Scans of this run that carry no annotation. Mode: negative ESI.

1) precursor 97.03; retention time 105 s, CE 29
[52.69,2%]
[96.72,100%]

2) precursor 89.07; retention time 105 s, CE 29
[58.92,1%]
[75.88,1%]
[88.70,100%]

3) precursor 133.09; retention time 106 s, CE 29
[60.91,1%]
[86.89,1%]
[88.95,1%]
[100.94,1%]
[102.01,1%]
[104.03,1%]
[112.88,1%]
[114.06,1%]
[114.83,2%]
[132.82,100%]

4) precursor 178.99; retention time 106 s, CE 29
[86.76,2%]
[88.83,14%]
[112.92,3%]
[118.81,12%]
[130.97,4%]
[133.23,18%]
[133.84,100%]
[134.77,40%]
[135.83,2%]
[142.88,18%]
[148.14,3%]
[148.92,3%]
[160.88,31%]
[179.01,3%]

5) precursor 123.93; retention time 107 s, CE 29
[61.77,100%]
[79.61,72%]
[91.79,2%]
[92.83,2%]
[103.84,4%]
[104.84,10%]
[105.92,2%]
[123.92,22%]

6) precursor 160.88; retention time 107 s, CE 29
[72.77,4%]
[86.81,3%]
[88.82,7%]
[96.83,6%]
[100.71,9%]
[112.88,9%]
[114.74,4%]
[116.70,100%]
[129.05,2%]
[129.90,3%]
[130.89,19%]
[132.88,9%]
[142.80,5%]
[160.94,10%]

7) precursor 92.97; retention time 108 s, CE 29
[63.89,1%]
[72.95,1%]
[92.83,100%]

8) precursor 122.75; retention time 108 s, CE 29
[59.98,1%]
[77.80,15%]
[92.90,1%]
[93.85,4%]
[102.06,1%]
[103.85,13%]
[104.85,6%]
[122.95,100%]

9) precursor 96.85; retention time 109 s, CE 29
[52.68,3%]
[96.70,100%]

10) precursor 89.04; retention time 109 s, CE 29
[87.85,7%]
[88.77,100%]

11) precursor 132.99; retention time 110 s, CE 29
[114.72,2%]
[132.88,100%]

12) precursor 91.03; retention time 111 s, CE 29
[89.97,35%]
[90.75,100%]

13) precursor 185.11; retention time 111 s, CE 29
[122.91,3%]
[140.85,100%]
[141.95,7%]
[145.92,2%]
[146.97,2%]
[165.95,6%]
[166.86,12%]
[185.00,8%]

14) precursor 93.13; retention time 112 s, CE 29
[91.81,8%]
[92.78,100%]

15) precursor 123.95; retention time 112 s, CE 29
[61.63,100%]
[78.91,9%]
[79.55,68%]
[91.90,2%]
[103.80,3%]
[104.68,11%]
[123.85,18%]

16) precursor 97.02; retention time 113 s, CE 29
[52.68,3%]
[96.79,100%]

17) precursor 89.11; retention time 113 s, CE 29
[87.99,9%]
[88.82,100%]

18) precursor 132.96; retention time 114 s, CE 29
[114.91,2%]
[132.86,100%]

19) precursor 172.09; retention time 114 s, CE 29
[72.96,2%]
[153.11,40%]
[154.06,100%]
[154.97,4%]
[172.02,72%]

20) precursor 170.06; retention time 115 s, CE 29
[71.89,4%]
[152.03,45%]
[153.00,100%]
[154.02,4%]
[170.15,40%]

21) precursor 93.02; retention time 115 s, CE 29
[60.73,1%]
[89.93,1%]
[92.81,100%]

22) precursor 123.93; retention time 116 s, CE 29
[61.69,100%]
[79.64,79%]
[103.83,4%]
[104.83,9%]
[123.79,24%]

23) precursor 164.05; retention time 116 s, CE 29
[71.71,2%]
[146.83,100%]
[163.93,83%]

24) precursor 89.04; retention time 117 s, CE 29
[70.89,1%]
[88.81,100%]

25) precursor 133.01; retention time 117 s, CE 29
[114.99,3%]
[132.91,100%]

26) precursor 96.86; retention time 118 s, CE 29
[52.76,3%]
[96.66,100%]

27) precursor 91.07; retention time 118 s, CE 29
[59.92,1%]
[90.74,100%]

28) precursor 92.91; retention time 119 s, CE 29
[91.88,17%]
[92.71,100%]

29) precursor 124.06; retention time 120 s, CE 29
[61.70,100%]
[79.50,71%]
[91.85,2%]
[92.91,2%]
[103.90,5%]
[104.76,10%]
[105.81,2%]
[123.94,19%]

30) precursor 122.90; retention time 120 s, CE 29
[58.79,4%]
[59.71,4%]
[77.66,5%]
[90.90,2%]
[93.81,3%]
[101.95,1%]
[103.95,1%]
[104.94,4%]
[107.92,1%]
[122.84,100%]

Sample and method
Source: Nicotiana tabacum
Preparation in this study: Lyophilized leaf (6 mg) extracted in methanol with recovery standards on a MicroLab STAR system; split for LC and GC. LC-MS on Thermo LTQ in positive and negative ion modes.
Sample: method: LC-MS negative ion mode, Thermo LTQ; material: leaf; strain: White Burley
Project: M-CMV infected Nicotiana tabacum
